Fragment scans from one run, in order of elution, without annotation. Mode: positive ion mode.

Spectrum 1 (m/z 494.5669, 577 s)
tall: 494.5672
short: 85.0612 / 85.0961 / 89.0563 / 97.0978 / 102.0636 / 124.0814 / 127.9349 / 155.1032 / 165.1154 / 170.9984 / 184.0752 / 206.1918 / 209.1250 / 211.1710 / 231.1043 / 233.1334 / 242.2473 / 242.2885 / 243.3004 / 256.2553 / 259.2776 / 270.2751 / 270.3220 / 282.3170 / 438.8505 / 478.5381 / 492.0362

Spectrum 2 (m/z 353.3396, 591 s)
tall: 86.0928 / 124.9967 / 184.0723
medium: 95.0712 / 95.0867 / 98.9873 / 105.0707 / 117.0643 / 125.0897 / 148.0841 / 167.9858 / 191.1483 / 198.1004 / 202.1526 / 203.0835 / 213.1106 / 245.1484 / 254.1415 / 264.2729 / 265.2746 / 284.2811 / 287.2448 / 289.2495 / 295.3190 / 305.1765 / 306.2157 / 313.1031 / 338.3390

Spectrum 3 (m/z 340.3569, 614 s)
tall: 340.3588
medium: 88.0686 / 93.0698 / 97.0643 / 106.0632 / 107.0440 / 129.0704 / 133.0963 / 135.1106 / 158.0904 / 166.8719 / 172.0863 / 172.1697 / 173.1100 / 184.0729 / 185.0577 / 200.2013 / 211.1098 / 236.2378 / 239.1043 / 266.1848 / 277.1536 / 282.1631 / 284.2948 / 285.2991 / 296.2921 / 298.3186 / 338.4020

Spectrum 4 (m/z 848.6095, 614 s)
tall: 184.0714 / 250.2520 / 506.4906 / 507.4929
medium: 89.0560 / 101.0687 / 133.0872 / 184.0181 / 185.0761 / 186.0705 / 199.1760 / 227.1971 / 231.1279 / 238.2577 / 255.2322 / 340.3559 / 351.3364 / 488.4857 / 508.5287 / 509.5030 / 510.5504 / 685.6581 / 789.6554 / 792.5823 / 830.6086 / 831.6042 / 845.7018 / 846.7188

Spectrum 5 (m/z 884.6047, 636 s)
tall: 184.0740 / 884.6073
medium: 138.0540 / 185.0721 / 230.1469 / 255.2280 / 277.2166 / 284.0027 / 294.0392 / 305.9814 / 306.9758 / 308.9731 / 341.3003 / 409.2791 / 469.5118 / 494.3838 / 494.5827 / 522.3480 / 601.4404 / 614.5219 / 622.4413 / 624.4912 / 723.5760 / 774.8618 / 778.5464 / 820.8021 / 881.5641 / 882.4874

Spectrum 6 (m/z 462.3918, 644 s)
tall: 94.0717 / 121.0595 / 135.1153 / 137.0981 / 149.0969 / 165.1585 / 166.0923 / 167.1032 / 209.1534 / 214.2059 / 221.1564 / 221.1801 / 228.1159 / 238.2139 / 242.2439 / 264.2673 / 270.2969 / 281.1158 / 312.2874 / 333.2696 / 333.3313 / 357.1768 / 387.3388 / 402.3557 / 460.3781 / 462.3965
medium: 173.0813 / 375.1751

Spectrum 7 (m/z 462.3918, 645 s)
tall: 120.0969 / 121.0617 / 151.1476 / 190.0669 / 193.0796 / 196.1132 / 200.0214 / 201.0489 / 214.2175 / 219.1331 / 242.2450 / 250.1439 / 265.2679 / 270.2823 / 283.2127 / 310.1973 / 333.2332 / 335.1883 / 377.3729 / 391.1389 / 419.3212 / 419.3929 / 420.3580 / 437.4558 / 444.4223 / 459.3781 / 460.4676 / 462.3876

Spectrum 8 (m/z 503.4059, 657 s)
tall: 86.0926 / 107.0769 / 128.0605 / 131.0494 / 131.0835 / 135.0783 / 158.0978 / 165.1583 / 174.1288 / 180.1501 / 181.1574 / 191.1398 / 203.1058 / 211.1241 / 215.0618 / 218.1541 / 256.2607 / 268.2578 / 280.2596 / 280.9988 / 439.3074 / 456.5087 / 477.3180 / 500.2791 / 500.3457 / 501.3713 / 501.4204 / 503.4132

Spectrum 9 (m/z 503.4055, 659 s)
tall: 90.0551 / 113.0727 / 123.0758 / 125.0797 / 128.0586 / 131.1680 / 139.0346 / 150.0842 / 157.1348 / 160.0764 / 163.1493 / 212.9250 / 233.1485 / 256.2638 / 258.1903 / 276.1061 / 283.1797 / 284.2679 / 300.1438 / 359.2654 / 390.1258 / 433.3625 / 457.3972 / 486.2372 / 500.5133 / 501.4277 / 501.5106 / 503.4082

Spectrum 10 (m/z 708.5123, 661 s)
tall: 184.0729 / 185.0769 / 495.2685 / 551.3273 / 607.3904 / 663.4547
medium: 85.0998 / 86.0985 / 101.0670 / 124.9954 / 149.8530 / 156.1349 / 191.0003 / 227.2053 / 243.2137 / 266.2699 / 301.1690 / 339.2940 / 341.3094 / 369.2661 / 552.3305 / 565.5533 / 598.3356 / 608.3989 / 664.4582 / 665.4579 / 706.5092 / 706.5746

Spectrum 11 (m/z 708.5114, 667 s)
tall: 184.0723 / 495.2661 / 551.3270 / 607.3891 / 608.3971 / 663.4539 / 664.4555
medium: 227.1996 / 410.3493 / 439.2056 / 496.2705 / 552.3313 / 553.3333 / 565.5526 / 609.3982 / 665.4553 / 705.4982 / 708.5112
short: 93.0660 / 109.0981 / 111.1152 / 132.0989 / 267.2919 / 301.1820 / 310.3407 / 327.0857 / 565.0369 / 706.5602

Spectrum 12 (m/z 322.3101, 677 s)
tall: 322.3100
medium: 97.0485 / 98.0675 / 105.0684 / 110.0572 / 111.0614 / 138.0608 / 152.1057 / 161.0607 / 173.0783 / 187.1428 / 190.1323 / 201.0428 / 202.1379 / 213.0969 / 220.8752 / 222.1821 / 236.2050 / 239.1562 / 263.1382 / 264.1064 / 264.2340 / 274.2402 / 282.3063 / 283.1453 / 295.2089 / 320.1872 / 320.7352

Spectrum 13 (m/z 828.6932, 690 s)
tall: 184.0713 / 264.2668 / 282.2776 / 630.6207 / 631.6110 / 648.6296 / 649.6342 / 650.6603 / 810.6722
medium: 89.0617 / 162.9570 / 185.0725 / 248.0451 / 252.2663 / 265.2705 / 266.2921 / 279.1097 / 283.2888 / 311.2696 / 312.1996 / 333.1862 / 384.3860 / 618.6116 / 619.6277 / 632.6237 / 632.6636 / 768.5668 / 811.6834

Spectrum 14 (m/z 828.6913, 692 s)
tall: 184.0720 / 264.2680 / 630.6171 / 631.6203 / 648.6212 / 810.6780
medium: 86.0947 / 123.1155 / 127.0326 / 149.0607 / 204.0394 / 247.2383 / 252.2718 / 256.2424 / 265.2678 / 280.3036 / 282.2825 / 338.3478 / 367.3926 / 384.3835 / 552.5064 / 618.6169 / 630.7767 / 632.6327 / 634.6251 / 649.6360 / 811.6830 / 826.6108

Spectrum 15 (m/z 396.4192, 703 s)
tall: 396.4162
medium: 89.0749 / 130.0594 / 134.0924 / 144.1349 / 147.0868 / 148.0841 / 154.0922 / 159.0769 / 162.9208 / 172.1696 / 175.0721 / 199.1090 / 199.1454 / 214.2148 / 237.2242 / 241.0728 / 261.7639 / 293.1845 / 295.1688 / 296.3242 / 312.3288 / 313.2193 / 359.1711 / 361.2725 / 380.3253 / 381.3107 / 394.3973

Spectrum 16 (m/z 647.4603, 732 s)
tall: 264.2680 / 265.2672 / 282.2805 / 647.4584
medium: 83.0654 / 106.9209 / 131.0793 / 139.0744 / 139.1096 / 153.1658 / 165.1766 / 213.7815 / 236.0622 / 252.2330 / 262.2562 / 347.1578 / 365.2962 / 378.3509 / 392.3118 / 441.2963 / 456.5056 / 465.0264 / 475.2845 / 501.4947 / 573.5132 / 632.6152 / 644.5244 / 645.5562

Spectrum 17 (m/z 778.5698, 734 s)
tall: 184.0727 / 385.2747 / 386.2759
medium: 77.0352 / 81.0647 / 95.0854 / 146.9855 / 149.1310 / 159.1195 / 164.0085 / 187.1759 / 191.1826 / 256.1595 / 261.2559 / 293.8315 / 307.2990 / 361.2733 / 362.2743 / 387.1512 / 387.2827 / 389.3031 / 392.2903 / 395.3056 / 597.4821 / 635.5361 / 638.5643 / 721.4677 / 724.7012

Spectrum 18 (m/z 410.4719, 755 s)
tall: 410.4704
medium: 97.0213 / 101.0689 / 106.0797 / 109.1066 / 114.0513 / 115.0705 / 123.0802 / 123.1287 / 125.0651 / 145.1021 / 148.0938 / 149.0217 / 172.1699 / 184.0750 / 201.1646 / 209.1104 / 212.2322 / 235.1011 / 251.2331 / 252.1950 / 333.3242 / 340.0317 / 353.3443 / 358.3126 / 363.3307 / 364.2596 / 395.3966

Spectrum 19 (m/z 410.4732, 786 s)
tall: 410.4717
medium: 72.9062 / 84.0739 / 86.0946 / 124.0871 / 124.1121 / 124.9995 / 137.0957 / 147.1155 / 151.1476 / 158.1879 / 165.1153 / 173.0891 / 173.1179 / 177.1215 / 184.0725 / 188.1097 / 194.1971 / 211.1070 / 214.2487 / 219.0860 / 265.0187 / 333.3384 / 341.3118 / 353.1085 / 384.1996 / 392.2010 / 408.4510

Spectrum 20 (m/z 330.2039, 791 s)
tall: 83.0600 / 124.0850 / 148.0859 / 165.1128 / 230.1374
medium: 81.0415 / 107.0563 / 108.0399 / 123.0559 / 125.0862 / 128.0653 / 130.1546 / 135.0784 / 147.0386 / 149.0922 / 157.1248 / 189.1148 / 205.1169 / 206.1391 / 207.1207 / 213.0555 / 214.1122 / 216.0253 / 249.1517 / 261.2207 / 271.1704 / 272.1172 / 272.1795

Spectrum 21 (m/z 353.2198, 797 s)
tall: 124.0867 / 148.0854 / 230.1395 / 231.1366
medium: 95.0808 / 107.0646 / 119.0729 / 123.0844 / 131.0540 / 147.0504 / 149.0890 / 149.1089 / 169.8742 / 184.0747 / 184.9874 / 189.1102 / 190.0953 / 213.0435 / 213.1105 / 213.1567 / 226.0967 / 232.1111 / 255.1440 / 264.2715 / 280.1359 / 308.1523 / 322.8215 / 324.3269

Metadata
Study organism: Pseudomonas aeruginosa group
Acquired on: maXis
Study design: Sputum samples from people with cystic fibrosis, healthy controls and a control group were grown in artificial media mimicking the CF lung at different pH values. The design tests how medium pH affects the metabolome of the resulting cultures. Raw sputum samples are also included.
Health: cystic fibrosis
Setting: pH 8
Material: sputum culture in artificial CF medium
Title: WinCF pH Experiments
